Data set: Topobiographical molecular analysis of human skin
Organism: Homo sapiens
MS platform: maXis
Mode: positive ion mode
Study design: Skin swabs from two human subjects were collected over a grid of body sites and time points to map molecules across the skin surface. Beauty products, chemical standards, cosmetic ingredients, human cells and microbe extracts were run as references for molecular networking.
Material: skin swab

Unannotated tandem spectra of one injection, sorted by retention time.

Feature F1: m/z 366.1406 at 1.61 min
243.091 = 326
259.229 = 221
278.057 = 231
283.147 = 210
297.173 = 137
311.188 = 200
323.783 = 231
341.181 = 389
349.034 = 253
366.137 = 999

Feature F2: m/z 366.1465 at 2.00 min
109.105 = 215
266.054 = 267
281.119 = 224
297.144 = 172
299.180 = 172
331.022 = 189
337.178 = 181
341.166 = 189
366.142 = 999

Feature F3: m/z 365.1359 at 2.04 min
137.065 = 75
149.100 = 78
175.844 = 75
193.974 = 75
205.007 = 69
211.081 = 69
221.784 = 91
297.216 = 65
310.175 = 69
321.187 = 69
325.890 = 82
337.164 = 65
346.106 = 69
363.157 = 62
363.259 = 62
365.136 = 999

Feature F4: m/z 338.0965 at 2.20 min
123.042 = 807
253.163 = 999
264.037 = 845
284.990 = 845
292.188 = 807
293.065 = 730
297.099 = 768
311.188 = 922
323.071 = 730

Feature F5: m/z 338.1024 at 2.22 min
105.035 = 999
133.081 = 633
209.093 = 799
219.098 = 766
234.935 = 833
239.895 = 766
247.988 = 732
261.060 = 732
264.111 = 633
266.067 = 732
288.117 = 799
311.186 = 633
317.750 = 633
335.395 = 699

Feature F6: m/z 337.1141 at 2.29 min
111.118 = 769
121.037 = 730
197.040 = 807
235.832 = 769
243.056 = 999
255.096 = 845
283.173 = 730
287.051 = 922
309.958 = 884
319.172 = 769
335.117 = 692

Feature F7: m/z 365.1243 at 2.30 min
107.056 = 922
147.045 = 960
149.029 = 922
178.079 = 960
203.081 = 807
206.085 = 845
216.015 = 922
225.104 = 730
234.107 = 845
243.112 = 807
250.081 = 883
285.067 = 999
287.051 = 807
307.094 = 730
314.924 = 807
317.073 = 999
320.193 = 807
323.869 = 807
348.021 = 999

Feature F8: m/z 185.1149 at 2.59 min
95.053 = 58
97.970 = 202
105.068 = 50
106.075 = 56
107.050 = 58
111.076 = 56
113.964 = 80
121.103 = 61
123.045 = 290
123.081 = 53
125.061 = 109
127.004 = 53
127.078 = 53
137.058 = 58
140.046 = 159
145.931 = 53
151.075 = 56
153.053 = 109
154.059 = 53
155.069 = 157
156.072 = 72
156.963 = 61
162.051 = 56
169.050 = 61
176.075 = 56
181.950 = 53
183.060 = 135
185.116 = 999

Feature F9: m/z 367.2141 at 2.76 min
105.072 = 71
123.038 = 56
127.011 = 71
153.042 = 62
160.989 = 68
167.922 = 74
185.117 = 47
196.014 = 86
233.088 = 65
244.102 = 56
253.118 = 68
255.045 = 62
258.077 = 68
284.134 = 86
295.149 = 89
307.993 = 59
317.208 = 77
347.183 = 56
365.135 = 999
365.195 = 107

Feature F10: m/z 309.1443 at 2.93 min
118.078 = 29
127.078 = 26
130.936 = 30
138.056 = 29
139.048 = 55
141.091 = 26
142.101 = 32
149.095 = 26
151.147 = 28
153.098 = 26
214.088 = 36
215.026 = 33
217.069 = 34
219.101 = 30
221.080 = 42
237.096 = 36
251.202 = 28
255.999 = 30
257.158 = 30
263.095 = 34
264.082 = 32
268.134 = 32
273.885 = 29
291.135 = 139
292.135 = 41
293.137 = 30
307.153 = 92
309.144 = 999

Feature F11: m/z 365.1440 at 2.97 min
91.055 = 487
117.000 = 615
123.084 = 563
133.065 = 563
137.058 = 820
139.058 = 563
155.110 = 563
200.018 = 589
207.056 = 589
236.133 = 999
245.066 = 641
251.132 = 589
251.164 = 743
253.163 = 384
263.123 = 563
265.137 = 487
270.128 = 615
290.765 = 512
323.010 = 589
329.009 = 563
355.700 = 538
363.229 = 563
363.270 = 512

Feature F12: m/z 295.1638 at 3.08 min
111.081 = 84
121.039 = 152
125.091 = 87
133.055 = 95
139.100 = 95
160.993 = 84
172.135 = 80
179.001 = 80
180.080 = 99
186.085 = 99
194.062 = 99
197.015 = 95
205.124 = 95
211.070 = 122
215.014 = 87
217.139 = 110
230.002 = 99
249.147 = 122
254.033 = 95
255.284 = 99
257.247 = 103
267.056 = 87
269.118 = 91
275.166 = 171
277.153 = 878
278.154 = 198
278.209 = 103
295.163 = 999

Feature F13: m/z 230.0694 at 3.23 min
79.955 = 40
105.034 = 530
106.037 = 89
107.079 = 49
143.994 = 67
149.060 = 999
150.063 = 202
162.132 = 61
172.942 = 47
185.159 = 40
193.155 = 101
194.902 = 42
195.049 = 42
197.085 = 44
207.042 = 40
210.974 = 42
211.095 = 602
212.099 = 111
213.099 = 40
215.017 = 44
215.081 = 42
218.072 = 40
222.157 = 47
228.076 = 53
228.121 = 42
228.229 = 42
230.068 = 354

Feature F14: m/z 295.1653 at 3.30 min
118.071 = 67
119.098 = 67
121.041 = 67
133.101 = 96
142.078 = 65
147.050 = 60
152.123 = 65
153.098 = 106
156.117 = 60
183.103 = 67
201.118 = 67
211.087 = 60
213.091 = 62
215.139 = 60
223.074 = 83
234.914 = 67
237.091 = 101
249.149 = 67
257.257 = 67
261.153 = 65
274.082 = 67
275.162 = 72
277.154 = 999
278.159 = 145
281.066 = 67
288.080 = 65
293.173 = 122
295.163 = 859

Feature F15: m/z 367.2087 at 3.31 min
107.046 = 53
132.096 = 58
182.063 = 53
183.033 = 50
183.103 = 53
183.138 = 70
205.127 = 55
207.119 = 60
209.116 = 58
213.100 = 63
229.029 = 55
234.116 = 63
235.142 = 55
236.232 = 50
251.124 = 88
275.127 = 58
280.156 = 50
281.029 = 50
303.076 = 58
329.111 = 63
331.195 = 53
343.071 = 53
347.164 = 58
349.195 = 55
365.020 = 60
365.135 = 999
365.190 = 206
367.207 = 490

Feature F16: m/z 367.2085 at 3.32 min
105.007 = 58
121.107 = 45
123.042 = 50
135.116 = 43
137.088 = 43
138.061 = 63
155.073 = 47
157.083 = 47
161.098 = 43
164.079 = 43
170.050 = 43
231.141 = 47
237.037 = 50
240.114 = 47
251.127 = 214
256.082 = 45
276.706 = 71
293.137 = 56
307.059 = 54
310.168 = 50
339.190 = 45
349.212 = 52
351.211 = 45
352.206 = 50
365.134 = 999
365.193 = 121
365.290 = 52
367.205 = 423

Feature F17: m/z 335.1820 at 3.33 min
106.034 = 247
123.069 = 271
127.107 = 259
132.080 = 234
143.082 = 555
149.061 = 222
150.063 = 370
169.073 = 333
169.195 = 333
189.968 = 247
197.121 = 271
209.156 = 234
221.079 = 197
224.023 = 296
236.287 = 247
237.162 = 234
247.090 = 234
280.130 = 247
333.127 = 234
335.185 = 999

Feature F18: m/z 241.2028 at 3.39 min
95.088 = 60
98.981 = 104
109.103 = 80
112.049 = 71
119.091 = 71
123.042 = 71
123.117 = 55
134.931 = 60
155.127 = 63
163.075 = 58
201.111 = 132
202.114 = 96
203.115 = 63
207.131 = 63
209.114 = 60
209.147 = 58
218.091 = 74
218.119 = 63
219.095 = 66
222.006 = 60
223.093 = 71
224.111 = 91
225.151 = 60
227.129 = 126
233.134 = 66
239.099 = 63
239.126 = 110
241.202 = 999

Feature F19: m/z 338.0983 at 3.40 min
130.088 = 564
136.070 = 487
160.994 = 615
169.125 = 640
173.126 = 487
176.071 = 589
178.061 = 615
203.022 = 615
203.073 = 512
223.101 = 640
252.069 = 666
255.131 = 871
261.012 = 512
262.102 = 487
277.106 = 666
279.096 = 538
281.136 = 487
285.107 = 589
298.063 = 564
317.116 = 512
321.162 = 564
322.167 = 512
323.153 = 538
323.189 = 538
335.182 = 999
335.661 = 512
336.193 = 333

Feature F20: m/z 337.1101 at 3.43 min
108.062 = 456
128.057 = 630
141.063 = 456
145.069 = 456
149.100 = 434
151.012 = 413
163.082 = 456
164.115 = 434
165.072 = 413
179.033 = 500
183.017 = 456
185.115 = 521
191.096 = 434
211.075 = 456
214.070 = 630
240.111 = 587
240.132 = 717
247.082 = 434
275.180 = 456
276.025 = 587
279.119 = 413
295.187 = 565
311.205 = 587
320.197 = 587
335.180 = 999

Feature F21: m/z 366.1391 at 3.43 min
165.095 = 209
183.095 = 295
195.124 = 305
203.118 = 181
233.079 = 181
243.103 = 219
264.904 = 190
266.025 = 181
279.119 = 200
292.106 = 190
301.095 = 228
331.189 = 238
332.169 = 190
342.096 = 219
349.193 = 238
363.219 = 190
366.138 = 999

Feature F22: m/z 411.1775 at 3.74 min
103.059 = 83
107.089 = 107
123.046 = 86
125.060 = 96
133.101 = 76
139.083 = 69
155.110 = 76
177.099 = 69
183.060 = 65
196.106 = 90
208.151 = 65
209.156 = 69
217.083 = 999
218.086 = 141
218.113 = 90
219.145 = 90
227.122 = 72
235.090 = 65
235.167 = 65
251.044 = 65
267.197 = 69
277.222 = 83
287.044 = 65
375.738 = 72
377.222 = 69
383.677 = 86
391.196 = 72
408.213 = 76

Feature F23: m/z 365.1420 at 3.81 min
123.042 = 500
145.068 = 684
153.128 = 710
160.987 = 500
179.006 = 552
179.073 = 500
181.069 = 500
187.112 = 526
187.915 = 631
191.055 = 526
195.111 = 578
196.998 = 526
201.055 = 500
202.113 = 605
231.135 = 578
243.101 = 894
247.130 = 999
259.136 = 552
263.078 = 789
287.159 = 500
291.152 = 578
291.206 = 526
301.133 = 526
329.129 = 500
331.079 = 500
331.196 = 657
357.161 = 736
363.165 = 578

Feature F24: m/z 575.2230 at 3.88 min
115.081 = 87
161.062 = 94
166.082 = 83
175.022 = 80
176.108 = 69
177.088 = 76
183.119 = 87
197.018 = 76
231.059 = 90
261.107 = 465
267.125 = 87
285.174 = 83
307.195 = 80
319.073 = 87
322.132 = 87
327.151 = 97
337.103 = 999
338.105 = 225
339.115 = 114
339.699 = 73
358.062 = 90
359.151 = 76
383.148 = 76
388.201 = 80
401.189 = 83
447.242 = 83
550.205 = 73
557.069 = 76

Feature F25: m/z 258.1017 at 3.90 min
105.034 = 321
106.037 = 61
163.075 = 999
164.080 = 153
171.101 = 48
178.999 = 58
208.125 = 45
239.128 = 467
240.129 = 65
243.158 = 45
258.101 = 403

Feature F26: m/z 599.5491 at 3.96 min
123.040 = 72
163.077 = 88
164.084 = 85
227.122 = 69
239.123 = 82
243.099 = 69
261.105 = 193
261.150 = 85
262.975 = 85
273.119 = 75
276.177 = 75
297.055 = 72
308.193 = 79
311.062 = 72
313.071 = 75
325.172 = 69
357.127 = 88
359.140 = 88
361.157 = 105
363.182 = 128
365.132 = 999
380.087 = 69
381.239 = 69
398.767 = 75
447.187 = 85
539.752 = 72
561.372 = 118
582.547 = 88

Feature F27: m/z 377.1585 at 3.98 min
107.085 = 53
151.036 = 57
165.097 = 50
167.114 = 50
179.004 = 91
197.079 = 72
198.083 = 50
209.070 = 50
218.092 = 53
237.052 = 55
239.129 = 50
258.100 = 999
259.100 = 117
260.102 = 113
277.077 = 103
287.118 = 62
295.082 = 77
311.174 = 57
313.097 = 108
334.046 = 65
336.149 = 60
339.219 = 60
341.170 = 67
343.217 = 55
359.080 = 57
360.709 = 53
362.221 = 55
374.190 = 57

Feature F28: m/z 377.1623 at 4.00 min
105.033 = 130
105.047 = 81
133.016 = 81
133.097 = 68
139.048 = 78
157.045 = 78
178.996 = 65
197.009 = 65
198.013 = 65
215.177 = 72
229.074 = 72
239.073 = 68
248.013 = 75
258.101 = 999
259.101 = 163
259.139 = 88
260.161 = 72
279.229 = 72
289.184 = 68
308.192 = 68
323.729 = 75
325.194 = 75
334.053 = 81
337.226 = 68
353.192 = 78
361.159 = 130
361.329 = 114
375.222 = 75

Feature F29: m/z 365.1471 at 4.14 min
95.081 = 807
103.053 = 884
105.070 = 769
110.075 = 922
127.078 = 922
127.114 = 730
145.020 = 845
154.079 = 884
166.085 = 730
167.071 = 807
193.119 = 769
209.121 = 769
211.099 = 807
219.118 = 769
225.107 = 807
232.179 = 845
243.095 = 807
261.111 = 845
264.082 = 769
264.199 = 999
294.128 = 769
297.106 = 769
307.097 = 884
311.235 = 999
331.210 = 884
333.232 = 769
347.181 = 961
363.205 = 961

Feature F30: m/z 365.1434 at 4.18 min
121.037 = 647
132.961 = 617
138.938 = 764
144.996 = 647
145.099 = 588
151.007 = 617
179.089 = 999
183.100 = 705
184.073 = 617
207.139 = 558
212.004 = 647
243.098 = 470
249.151 = 558
275.157 = 617
277.318 = 705
287.149 = 558
300.157 = 676
310.245 = 588
317.091 = 588
317.194 = 558
319.180 = 588
321.197 = 617
323.085 = 558
331.224 = 529
363.134 = 588
363.209 = 529
363.223 = 529
